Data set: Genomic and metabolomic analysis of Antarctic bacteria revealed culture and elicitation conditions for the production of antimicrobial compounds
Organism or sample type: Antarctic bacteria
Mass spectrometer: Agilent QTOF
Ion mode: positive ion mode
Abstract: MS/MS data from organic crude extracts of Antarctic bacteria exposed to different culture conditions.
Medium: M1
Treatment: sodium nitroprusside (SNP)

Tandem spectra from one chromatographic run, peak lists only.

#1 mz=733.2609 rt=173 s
MZ	INTENSITY
301.1663	2
360.1219	2
379.0992	2
435.2337	10
457.2385	2
461.2574	2
493.2088	5
494.1975	2
539.3505	2
582.1611	4
599.1906	5
663.4025	2
728.6454	2
733.2689	100

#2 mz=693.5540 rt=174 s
MZ	INTENSITY
259.1019	3
393.3153	2
403.3345	2
405.2614	2
433.2954	2
521.3365	1
534.3418	3
553.3495	2
580.1805	1
640.3485	1
675.4333	1
676.4418	2
688.8331	2
693.5627	100

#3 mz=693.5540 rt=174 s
MZ	INTENSITY
88.0843	3
144.1031	1
162.1126	2
183.0575	1
257.1830	1
309.2850	1
393.2595	1
411.2669	1
436.2862	1
609.3239	1
628.4613	1
637.3365	1
675.4361	1
693.5594	100

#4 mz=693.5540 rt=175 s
MZ	INTENSITY
57.0320	3
64.9768	5
73.0464	5
119.0868	3
125.0581	4
137.0944	3
137.1365	4
154.1270	5
185.1220	4
263.1678	5
297.2447	4
309.2701	3
609.3337	4
693.5618	100

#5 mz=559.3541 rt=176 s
MZ	INTENSITY
166.0903	2
250.1819	1
277.1412	1
316.1523	1
336.2291	2
391.1781	1
393.9386	1
395.2367	1
412.2180	2
436.3511	1
439.2417	1
491.2611	2
525.3603	1
559.3590	100

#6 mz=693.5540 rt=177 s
MZ	INTENSITY
333.1531	1
451.1741	1
507.3658	1
541.2452	1
676.4554	1
677.4271	1
689.4041	1
693.5613	100

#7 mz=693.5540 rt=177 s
MZ	INTENSITY
270.1118	1
299.1478	1
327.1158	2
409.1619	2
420.1725	2
422.1833	2
431.2302	2
433.3156	1
491.1898	2
538.3228	2
567.3922	2
610.3550	2
621.3337	1
693.5635	100

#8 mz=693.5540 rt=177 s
MZ	INTENSITY
59.0470	5
97.0979	4
171.0731	3
284.1301	3
285.1902	3
311.2874	4
337.1092	2
431.1877	4
439.2458	3
453.1735	2
482.3285	3
609.3272	2
651.3870	3
693.5592	100

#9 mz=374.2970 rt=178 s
MZ	INTENSITY
132.0486	100

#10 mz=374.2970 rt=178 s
MZ	INTENSITY
83.0838	100
195.1331	28
312.3091	39
330.2704	69

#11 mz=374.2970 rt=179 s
MZ	INTENSITY
57.0707	100
85.1065	54
95.0833	77
136.4265	4

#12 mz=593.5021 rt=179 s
MZ	INTENSITY
57.0676	1
246.1356	1
279.1835	1
297.1394	3
304.1624	2
311.1152	1
331.1992	1
356.1955	1
424.1417	3
456.8161	2
487.2840	1
549.2141	1
591.5314	1
593.5105	100

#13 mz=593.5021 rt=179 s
MZ	INTENSITY
109.0989	2
129.9890	2
151.0981	3
212.1481	3
216.1763	2
259.1153	4
268.7052	4
310.3152	3
345.2171	4
381.2368	2
405.2071	2
483.2700	2
504.2916	2
593.5080	100

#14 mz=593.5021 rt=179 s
MZ	INTENSITY
80.0581	11
106.0757	5
125.0962	5
133.0885	8
200.0729	7
207.0975	7
271.1461	6
375.2733	5
411.2735	6
461.2251	7
509.2362	5
536.3013	6
546.7595	8
593.5092	100

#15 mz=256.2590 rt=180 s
MZ	INTENSITY
57.0671	8
256.2612	100

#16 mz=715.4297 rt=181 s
MZ	INTENSITY
69.0774	1
447.2317	1
625.2829	1
671.4474	1
715.4393	100

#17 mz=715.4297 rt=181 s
MZ	INTENSITY
89.0576	1
113.1340	1
185.1079	1
227.1711	1
241.1553	1
250.1725	1
297.1364	1
313.2868	1
393.3140	1
443.2608	1
555.3271	1
663.4100	1
671.4460	1
715.4372	100

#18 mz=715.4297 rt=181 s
MZ	INTENSITY
73.0480	1
185.1129	2
194.9989	3
223.1156	2
243.1237	1
346.2115	1
379.2212	1
425.3658	1
443.3302	1
469.2954	2
527.3509	2
671.4670	4
672.4504	2
715.4366	100

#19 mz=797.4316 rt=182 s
MZ	INTENSITY
228.2054	26
335.2263	63
386.8744	56
525.3713	39
622.4994	26
684.4678	100
753.4428	46

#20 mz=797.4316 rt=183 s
MZ	INTENSITY
91.0309	51
101.0634	53
101.0934	59
280.0905	100
388.1424	39
500.2611	38
565.2427	55
577.8788	97
629.4442	93
712.4969	70
713.4142	39
728.4359	65
732.5759	62
741.3713	52

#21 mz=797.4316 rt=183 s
MZ	INTENSITY
149.0942	26
195.0951	31
307.1121	11
319.1470	14
414.2851	10
463.3213	10
530.3775	17
537.3109	10
559.3571	16
561.2652	25
615.4709	15
643.2930	26
751.4510	13
797.4390	100

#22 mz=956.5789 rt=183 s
MZ	INTENSITY
265.2522	3
581.2550	2
661.4185	2
753.6049	2
820.1365	2
880.3272	2
900.5323	2
901.5750	3
951.4332	2
953.3748	1
953.5462	2
954.1337	1
954.7847	1
956.5912	100

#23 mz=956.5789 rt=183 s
MZ	INTENSITY
269.0952	1
369.2018	3
398.1843	2
513.2401	2
568.0592	2
658.4549	2
710.9597	1
728.2025	2
890.4681	1
900.5184	1
901.5391	1
910.5854	1
943.0999	1
956.5894	100

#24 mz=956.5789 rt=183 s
MZ	INTENSITY
154.0831	3
219.1702	5
360.1974	3
413.2222	3
416.3189	2
424.2297	3
431.2250	3
444.2303	3
587.4079	3
677.4089	2
873.5668	6
874.5447	3
900.5440	3
956.5886	100

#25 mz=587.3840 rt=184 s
MZ	INTENSITY
349.2808	100
563.3535	28

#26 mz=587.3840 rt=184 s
MZ	INTENSITY
87.0444	2
133.0946	1
152.0768	3
314.1386	5
350.0616	3
422.2946	1
500.3000	3
543.4351	4
587.3898	100

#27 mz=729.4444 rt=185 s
MZ	INTENSITY
101.0962	13
115.0719	25
205.1129	17
355.1831	3
367.2299	24
494.9619	7
556.1912	6
595.4045	4
598.4277	10
662.4193	7
663.4154	17
663.4600	16
680.4269	17
729.4487	100

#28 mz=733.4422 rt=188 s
MZ	INTENSITY
413.3259	2
487.3147	1
589.3538	8
717.4297	3
724.0190	2
729.6589	1
730.9023	2
733.4487	100

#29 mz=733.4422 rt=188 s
MZ	INTENSITY
237.1120	6
525.3950	1
733.4507	100

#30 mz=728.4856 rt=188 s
MZ	INTENSITY
145.0595	4
230.0311	2
251.1577	2
313.7471	12
443.3128	4
448.3358	8
465.3047	5
626.4075	5
643.4241	5
644.7567	2
661.4421	5
679.4444	2
711.5776	2
728.4947	100

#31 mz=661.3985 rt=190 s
MZ	INTENSITY
323.2184	6
349.2909	35
350.2882	2
483.3464	2
661.4083	100

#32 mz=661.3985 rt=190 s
MZ	INTENSITY
57.0709	22
208.0296	15
289.2554	6
309.2928	10
311.2953	5
349.2863	12
349.3039	6
551.3282	13
607.3965	25
608.3885	14
625.3610	9
631.4200	5
632.3502	6
661.4032	100

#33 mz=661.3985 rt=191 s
MZ	INTENSITY
71.0834	38
89.0564	47
133.0991	31
253.0909	46
263.1266	32
281.0479	37
308.2767	31
309.2749	100
309.2919	44
310.2806	66
311.2899	83
341.2928	47
383.1295	38
495.2675	78

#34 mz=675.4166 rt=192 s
MZ	INTENSITY
675.4257	100

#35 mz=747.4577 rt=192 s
MZ	INTENSITY
501.3014	1
747.4676	100

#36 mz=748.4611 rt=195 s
MZ	INTENSITY
328.1736	5
393.2415	7
447.2835	2
695.4743	4
704.4750	6
709.3790	3
730.4546	4
731.4567	7
748.4683	100

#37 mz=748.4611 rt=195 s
MZ	INTENSITY
165.0108	4
231.2129	2
393.0491	7
406.2672	5
492.2515	4
523.2646	1
672.4491	3
704.4996	8
709.3808	1
716.4520	2
730.4442	25
730.4686	16
731.4618	4
748.4693	100

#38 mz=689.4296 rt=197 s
MZ	INTENSITY
195.1190	29
351.2293	30
406.2833	51
421.3080	29
433.2079	76
489.8430	100
555.3702	47
648.0926	10
655.1418	27
674.4360	40
680.9885	48
685.4610	8
685.5844	10
687.7714	22

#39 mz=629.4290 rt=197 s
MZ	INTENSITY
170.0759	7
223.0538	3
286.8908	4
629.4365	100

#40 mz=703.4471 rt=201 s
MZ	INTENSITY
419.1740	1
703.4553	100

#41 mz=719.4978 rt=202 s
MZ	INTENSITY
435.2329	12
436.2377	3
453.2413	1
453.2693	1
719.5081	100

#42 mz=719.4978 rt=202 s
MZ	INTENSITY
435.2328	63
436.2380	15
437.2449	4
453.2430	3
719.5084	100

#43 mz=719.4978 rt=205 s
MZ	INTENSITY
115.1021	5
267.1926	8
327.7605	21
331.2960	9
332.1244	6
373.1114	11
435.2306	43
436.2285	8
613.5556	6
679.4402	5
686.5023	5
714.0330	11
715.5851	4
719.5021	100

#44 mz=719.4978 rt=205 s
MZ	INTENSITY
175.1308	36
223.1559	9
249.1849	10
298.7285	17
309.1840	12
312.7488	15
327.7713	14
383.3093	12
385.7944	18
435.2336	77
436.2358	25
497.2815	18
703.3937	16
719.4977	100

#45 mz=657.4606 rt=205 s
MZ	INTENSITY
85.0980	4
317.1790	1
642.4330	4
654.9639	1
657.4643	100

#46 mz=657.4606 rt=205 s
MZ	INTENSITY
83.0866	36
87.0834	38
90.0632	36
178.8433	30
221.1455	66
317.1667	43
345.1873	55
474.4100	32
483.3684	53
501.2908	58
524.3732	50
601.3875	100
627.4378	63
654.5306	68

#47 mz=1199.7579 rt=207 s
MZ	INTENSITY
607.5510	21
661.4402	36
896.6877	12
1199.7498	100

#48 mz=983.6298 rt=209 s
MZ	INTENSITY
432.0813	2
520.5712	1
671.3226	1
727.3997	12
729.4269	1
745.4005	1
843.5546	2
916.5746	2
952.6573	1
974.1154	1
978.4568	1
978.6628	1
980.9360	2
983.6409	100

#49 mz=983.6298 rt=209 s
MZ	INTENSITY
59.0479	2
59.0576	4
175.1320	5
320.7619	5
356.0653	3
364.7822	4
372.9520	4
433.0748	4
460.9503	3
727.4015	18
728.3984	8
915.5975	5
977.2194	4
983.6376	100

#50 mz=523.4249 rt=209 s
MZ	INTENSITY
265.9559	100
285.0353	44
299.1848	73
383.2382	19
387.9498	71
395.3552	74

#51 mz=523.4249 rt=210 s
MZ	INTENSITY
85.1061	51
95.0818	45
96.0432	38
108.0453	57
154.0770	100
295.1837	21
299.3486	74
389.3196	21
425.2202	7
509.3351	32

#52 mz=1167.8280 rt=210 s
MZ	INTENSITY
820.4116	1
824.6798	1
897.5976	3
898.5832	1
899.4489	1
925.6340	1
998.8982	3
1006.2764	1
1105.5403	1
1160.3546	1
1160.6492	1
1165.2629	1
1166.2632	1
1167.8436	100

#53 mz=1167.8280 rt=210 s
MZ	INTENSITY
123.1173	1
242.2827	3
259.1659	5
546.2273	1
561.3124	1
735.5706	2
760.7021	2
897.5848	3
897.7133	2
967.6608	1
972.7764	1
994.5103	1
1101.5127	1
1167.8430	100

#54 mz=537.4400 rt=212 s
MZ	INTENSITY
69.0695	1
85.1006	1
89.0562	1
282.2727	1
285.2128	1
299.3080	1
301.2992	1
537.4474	100

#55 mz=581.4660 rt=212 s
MZ	INTENSITY
95.0838	19
325.1916	3
349.3348	4
581.4661	100

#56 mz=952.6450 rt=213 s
MZ	INTENSITY
57.0695	2
301.7081	3
306.9981	3
323.7354	3
390.2350	2
411.2761	2
419.2239	3
455.3256	1
695.4169	3
696.4130	12
944.6200	1
945.4214	3
947.0336	1
952.6560	100

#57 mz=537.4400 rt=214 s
MZ	INTENSITY
97.1000	14
164.0954	4
239.1238	6
281.3131	2
282.2767	5
282.2943	5
299.3022	10
300.3060	5
329.2392	3
370.1985	2
402.3209	2
521.9062	2
537.4429	100

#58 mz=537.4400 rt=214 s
MZ	INTENSITY
71.0838	17
91.0509	30
96.0897	32
129.9815	12
161.1315	12
179.0611	17
209.1121	14
282.2733	100
283.2890	21
285.2897	28
298.3412	11
537.4456	67

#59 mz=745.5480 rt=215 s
MZ	INTENSITY
59.0472	2
161.0875	2
359.3091	1
462.9425	1
552.2416	1
579.9123	1
608.4009	1
679.5102	2
701.5698	1
702.2659	1
714.5497	1
741.5339	1
745.5586	100

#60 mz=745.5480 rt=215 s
MZ	INTENSITY
87.0391	4
189.1572	3
219.1756	2
255.1174	3
268.0025	3
355.0622	2
435.2375	35
436.2361	8
453.2446	3
462.3202	3
491.2469	2
598.3524	2
630.4699	3
745.5580	100

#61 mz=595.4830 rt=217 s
MZ	INTENSITY
286.2425	6
286.2663	1
371.7868	6
585.9332	2
591.9528	1
593.6083	1
593.7515	1
595.4886	100

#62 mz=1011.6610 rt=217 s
MZ	INTENSITY
727.4005	6
727.4895	1
729.0065	1
840.2528	1
876.8203	1
943.6240	3
965.6047	2
966.6147	1
980.4380	1
1006.1091	1
1011.6725	100

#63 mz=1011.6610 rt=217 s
MZ	INTENSITY
135.0728	2
296.1813	3
339.1779	2
479.3115	2
585.2510	2
727.4048	16
728.3915	6
729.3937	3
729.4355	3
943.6252	2
943.6736	2
944.6339	7
967.6089	2
1011.6736	100

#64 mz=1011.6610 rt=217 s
MZ	INTENSITY
600.4479	4
671.3385	5
727.4046	100
728.4022	47
729.4122	11
730.4027	6
745.4048	6
944.6273	5

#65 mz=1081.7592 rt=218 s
MZ	INTENSITY
77.0236	10
182.0945	2
429.6954	1
777.9402	2
817.5884	1
1078.9042	2
1081.7712	100

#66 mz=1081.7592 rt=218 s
MZ	INTENSITY
59.0521	3
222.1546	3
245.1495	2
294.2127	8
605.8903	7
606.3892	7
797.4329	3
856.8121	6
913.6607	3
985.6526	4
996.9833	2
1015.6768	2
1049.6904	5
1081.7661	100

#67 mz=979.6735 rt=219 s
MZ	INTENSITY
193.1554	1
338.2365	1
695.4122	16
696.4195	3
795.5325	1
949.4628	1
979.6854	100

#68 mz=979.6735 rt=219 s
MZ	INTENSITY
695.4116	50
696.4131	19
697.4163	4
941.3530	2
979.6848	100

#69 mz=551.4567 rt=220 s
MZ	INTENSITY
197.1479	1
296.2372	1
338.8279	6
435.2616	1
549.6522	1
551.4628	100

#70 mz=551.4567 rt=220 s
MZ	INTENSITY
73.0269	1
81.0692	5
265.9572	2
282.9460	6
327.2122	10
403.3680	1
518.2864	2
537.3832	2
548.4297	2
549.6846	1
551.4621	100

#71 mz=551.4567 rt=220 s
MZ	INTENSITY
91.0518	100
111.0397	12
142.0536	78
154.1049	33
270.1465	66
296.3341	63
299.3434	44
300.2736	57
546.0022	40

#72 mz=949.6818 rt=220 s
MZ	INTENSITY
190.0949	1
426.4280	1
520.3592	1
654.4160	2
659.2903	1
673.4556	1
917.1285	2
927.6505	1
949.6914	100

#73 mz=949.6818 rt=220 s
MZ	INTENSITY
112.9833	1
175.1317	1
346.2355	2
404.2191	1
433.0788	2
863.5723	1
881.7573	1
900.5953	2
904.7684	1
913.7278	1
916.6340	2
917.1489	1
944.7852	1
949.6949	100

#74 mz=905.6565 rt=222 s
MZ	INTENSITY
217.1838	3
242.2782	3
299.2371	5
403.2864	3
539.4390	5
631.4902	4
632.3254	4
702.8526	1
850.8657	2
887.2340	7
900.3578	1
902.5275	3
902.7145	2
905.6679	100

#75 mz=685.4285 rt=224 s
MZ	INTENSITY
685.4358	100

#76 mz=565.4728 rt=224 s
MZ	INTENSITY
432.3527	4
565.4789	100

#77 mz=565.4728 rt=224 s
MZ	INTENSITY
158.9604	5
188.0267	3
312.3215	4
328.0603	3
565.4754	100

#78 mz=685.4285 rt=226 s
MZ	INTENSITY
685.4386	100
685.6181	1

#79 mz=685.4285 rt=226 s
MZ	INTENSITY
685.4402	100
685.6605	1
685.8866	1

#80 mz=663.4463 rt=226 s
MZ	INTENSITY
57.0700	20
327.0727	6
383.1381	22
384.1390	4
439.2030	39
440.2041	14
495.2664	100
496.2686	30
497.2700	7
551.3267	22
552.3313	4

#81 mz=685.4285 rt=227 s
MZ	INTENSITY
685.4373	100
685.6053	1

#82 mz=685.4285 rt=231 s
MZ	INTENSITY
260.0806	1
685.4348	100

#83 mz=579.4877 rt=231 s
MZ	INTENSITY
97.0974	1
579.4928	100

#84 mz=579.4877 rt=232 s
MZ	INTENSITY
73.0454	1
85.1015	2
95.0835	2
193.1192	1
284.2651	2
301.2325	1
311.1365	1
340.3161	1
385.2231	1
469.3779	2
518.3098	2
579.4897	100

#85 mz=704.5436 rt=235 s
MZ	INTENSITY
69.0666	10
73.0262	23
105.0686	12
108.0904	10
158.1108	10
159.1180	23
169.0987	13
199.1535	12
259.2020	13
316.3122	17
348.2776	10
663.4481	45
664.4592	11
704.5532	100

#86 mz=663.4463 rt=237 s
MZ	INTENSITY
57.0702	18
311.2940	16
383.1414	10
384.1424	8
439.2008	53
440.2021	7
441.2089	6
495.2632	100
496.2720	25
497.2640	9
498.2593	5
551.3243	10
552.3333	6
553.3303	6

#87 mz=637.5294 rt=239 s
MZ	INTENSITY
102.1267	30
208.9398	15
269.2444	7
283.2644	15
291.8678	9
330.2327	31
377.2162	12
583.4554	5
609.4487	12
637.5334	100

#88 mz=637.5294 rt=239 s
MZ	INTENSITY
59.0478	6
81.0325	11
109.0267	21
132.0988	25
226.9450	7
242.2779	13
283.2575	100
285.2672	33
291.2520	19
302.2292	8
328.3588	34
611.6445	15
633.7498	9

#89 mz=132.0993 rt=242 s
MZ	INTENSITY
58.0651	100
59.0710	21
63.9294	12
64.9259	13
65.0379	7
79.9411	4
118.0638	6

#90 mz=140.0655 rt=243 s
MZ	INTENSITY
53.0006	5
80.9977	6
81.0524	5
93.0519	12
96.0762	41
96.9222	17
97.0784	14
98.0699	7
112.0878	8
112.8739	6
112.9136	7
114.8777	27
124.0704	9
140.0672	100

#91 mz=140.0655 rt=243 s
MZ	INTENSITY
56.9403	7
57.9343	9
59.9268	6
68.9831	16
72.9402	10
96.0780	100
96.9214	20
96.9388	20
97.0797	16
112.0878	11
113.8710	8
114.8768	41

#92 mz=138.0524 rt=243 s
MZ	INTENSITY
52.9982	6
57.9363	2
72.9364	5
78.0350	5
80.9918	3
81.9377	26
83.9375	4
92.0490	6
94.0626	11
94.9255	2
96.0787	24
111.0913	2
112.8753	3
138.0540	100

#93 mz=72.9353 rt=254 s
MZ	INTENSITY
55.9342	39
56.0518	5
56.0720	19
56.9441	78
72.9381	100

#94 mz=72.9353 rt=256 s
MZ	INTENSITY
55.9355	100
72.9376	34
